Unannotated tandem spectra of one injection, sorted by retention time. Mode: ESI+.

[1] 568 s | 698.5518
```
* 681.537 (2)
* 601.526 (2)
* 599.510 (2)
* 423.318 (2)
* 365.112 (7)
* 312.303 (29)
* 311.299 (100)
* 184.076 (3)
* 133.089 (6)
```

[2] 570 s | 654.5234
```
* 652.415 (3)
* 637.505 (4)
* 312.302 (27)
* 311.300 (100)
* 177.112 (3)
* 133.090 (3)
```

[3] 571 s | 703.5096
```
* 703.505 (17)
* 701.498 (10)
* 700.990 (9)
* 700.485 (37)
* 699.992 (38)
* 699.492 (8)
* 603.541 (6)
* 366.114 (14)
* 365.111 (100)
* 337.314 (6)
* 184.078 (14)
* 163.061 (5)
```

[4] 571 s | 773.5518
```
* 773.550 (100)
* 771.562 (1)
* 771.524 (1)
* 633.577 (1)
* 632.583 (2)
* 631.574 (4)
* 577.530 (1)
* 365.111 (3)
* 338.319 (3)
* 337.319 (3)
* 195.004 (4)
* 184.076 (7)
```

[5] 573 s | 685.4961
```
* 685.495 (100)
* 365.111 (2)
* 339.324 (1)
* 338.314 (1)
* 184.077 (1)
* 163.062 (2)
```

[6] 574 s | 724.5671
```
* 552.509 (5)
* 551.509 (12)
* 365.110 (18)
* 338.318 (24)
* 337.314 (100)
* 133.089 (4)
```

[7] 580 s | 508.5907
```
* 508.588 (100)
* 366.116 (13)
* 365.114 (12)
```

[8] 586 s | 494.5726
```
* 494.573 (100)
* 492.564 (1)
* 362.202 (1)
* 270.318 (2)
* 242.288 (2)
* 185.046 (1)
```

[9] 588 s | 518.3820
```
* 473.321 (32)
* 417.259 (24)
* 365.105 (26)
* 361.197 (100)
* 270.322 (24)
```

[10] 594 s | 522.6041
```
* 522.603 (100)
* 520.582 (6)
* 365.112 (7)
* 270.320 (2)
```

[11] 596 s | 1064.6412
```
* 1064.638 (10)
* 1046.640 (3)
* 1029.616 (2)
* 1028.616 (3)
* 849.553 (3)
* 848.554 (5)
* 820.547 (2)
* 819.547 (8)
* 818.541 (13)
* 601.515 (10)
* 600.517 (42)
* 599.511 (100)
* 556.309 (2)
* 466.138 (10)
* 448.128 (3)
* 365.115 (6)
* 350.156 (2)
* 337.276 (2)
* 268.063 (4)
* 263.240 (5)
* 250.050 (3)
* 220.040 (14)
* 152.071 (5)
```

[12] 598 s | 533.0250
```
* 366.115 (12)
* 365.110 (100)
* 195.091 (13)
```

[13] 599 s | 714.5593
```
* 711.461 (4)
* 697.555 (5)
* 696.557 (7)
* 577.523 (2)
* 576.517 (2)
* 575.511 (10)
* 535.504 (9)
* 534.490 (14)
* 519.505 (2)
* 518.500 (5)
* 517.487 (10)
* 516.487 (20)
* 504.492 (4)
* 365.112 (11)
* 306.288 (2)
* 284.822 (2)
* 281.272 (5)
* 280.270 (14)
* 272.263 (3)
* 264.267 (3)
* 263.259 (18)
* 262.257 (100)
* 250.256 (13)
* 245.225 (3)
* 233.230 (2)
* 95.088 (3)
```

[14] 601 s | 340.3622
```
* 340.362 (100)
* 338.345 (6)
* 264.277 (2)
* 184.075 (5)
* 145.052 (2)
* 88.077 (11)
* 85.027 (1)
```

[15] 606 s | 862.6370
```
* 845.632 (10)
* 844.623 (13)
* 682.564 (3)
* 522.519 (5)
* 521.521 (32)
* 520.516 (82)
* 504.523 (3)
* 503.513 (5)
* 502.503 (13)
* 491.505 (3)
* 490.505 (6)
* 365.108 (11)
* 283.281 (4)
* 282.282 (20)
* 265.276 (21)
* 264.272 (100)
* 253.274 (3)
* 252.272 (7)
* 247.243 (2)
```

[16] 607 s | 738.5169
```
* 601.522 (3)
* 600.503 (3)
* 599.498 (11)
* 598.499 (49)
* 597.494 (100)
* 365.118 (2)
* 337.280 (3)
* 307.285 (2)
* 306.283 (3)
* 264.246 (3)
* 263.237 (4)
* 261.227 (2)
* 173.133 (2)
* 121.101 (3)
* 109.103 (3)
* 107.085 (2)
* 95.087 (3)
```

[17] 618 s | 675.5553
```
* 577.539 (4)
* 576.521 (4)
* 575.510 (16)
* 366.113 (4)
* 365.109 (17)
* 284.822 (3)
* 239.239 (4)
* 203.052 (3)
* 190.906 (2)
* 185.077 (9)
* 184.075 (100)
```

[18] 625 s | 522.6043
```
* 522.603 (100)
* 520.586 (4)
* 365.109 (3)
* 270.321 (3)
* 190.905 (3)
```

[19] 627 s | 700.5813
```
* 683.580 (7)
* 682.573 (9)
* 603.531 (3)
* 600.515 (2)
* 599.515 (4)
* 522.530 (2)
* 521.523 (6)
* 520.513 (16)
* 503.512 (3)
* 502.504 (6)
* 366.114 (3)
* 365.111 (22)
* 282.282 (12)
* 266.283 (2)
* 265.275 (21)
* 264.272 (100)
* 253.273 (3)
* 252.271 (12)
* 184.073 (4)
```

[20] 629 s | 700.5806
```
* 697.478 (3)
* 684.573 (2)
* 683.569 (5)
* 682.565 (6)
* 603.531 (8)
* 601.525 (3)
* 600.514 (11)
* 599.501 (12)
* 521.513 (4)
* 520.521 (11)
* 502.505 (3)
* 490.513 (3)
* 366.115 (8)
* 365.110 (60)
* 283.284 (5)
* 282.284 (15)
* 265.276 (24)
* 264.272 (100)
* 263.241 (6)
* 256.267 (3)
* 252.271 (11)
* 203.059 (3)
* 184.074 (9)
```

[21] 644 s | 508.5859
```
* 508.587 (100)
* 365.111 (9)
```

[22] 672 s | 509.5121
```
* 507.338 (11)
* 310.316 (16)
* 299.306 (12)
* 283.286 (13)
* 282.283 (100)
* 255.255 (14)
* 254.250 (86)
```

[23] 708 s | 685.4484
```
* 685.446 (100)
* 685.359 (4)
```

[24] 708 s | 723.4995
```
* 687.442 (3)
* 686.453 (20)
* 685.447 (69)
* 665.476 (7)
* 664.467 (33)
* 663.465 (69)
* 609.409 (5)
* 608.402 (38)
* 607.401 (84)
* 553.343 (7)
* 552.342 (32)
* 551.336 (100)
* 497.277 (5)
* 496.274 (22)
* 495.273 (79)
* 440.218 (3)
* 439.214 (13)
```

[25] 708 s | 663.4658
```
* 663.465 (15)
* 609.410 (4)
* 608.406 (17)
* 607.401 (36)
* 553.344 (6)
* 552.342 (26)
* 551.338 (65)
* 497.276 (5)
* 496.280 (31)
* 495.274 (100)
* 440.215 (10)
* 439.211 (28)
* 383.148 (6)
```

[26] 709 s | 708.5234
```
* 665.475 (9)
* 664.467 (39)
* 663.466 (95)
* 609.399 (7)
* 608.403 (33)
* 607.402 (100)
* 553.338 (6)
* 552.342 (31)
* 551.339 (75)
* 497.286 (4)
* 496.274 (21)
* 495.274 (62)
* 439.207 (14)
```

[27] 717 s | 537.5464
```
* 537.544 (6)
* 300.317 (5)
* 299.311 (17)
* 283.286 (20)
* 282.284 (100)
* 281.299 (12)
```

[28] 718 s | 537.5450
```
* 537.538 (4)
* 300.313 (6)
* 299.312 (31)
* 284.292 (4)
* 283.286 (29)
* 282.285 (100)
* 281.301 (21)
* 254.250 (2)
```

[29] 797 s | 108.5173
```
* 106.016 (13)
* 101.947 (17)
* 100.944 (13)
* 99.948 (100)
* 97.953 (13)
* 97.010 (51)
* 96.007 (20)
* 90.949 (48)
* 88.000 (9)
* 87.005 (23)
* 72.937 (39)
* 57.937 (50)
```

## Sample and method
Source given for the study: food metagenome
Mass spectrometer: maXis
Food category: food_source_plant
Method: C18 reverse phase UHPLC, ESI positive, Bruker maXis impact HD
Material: Infant_formula_NFS
Extract: ethanol-water (9:1)
Setting: liquid
Title: GFOP - Food - Beverage - Data set 1
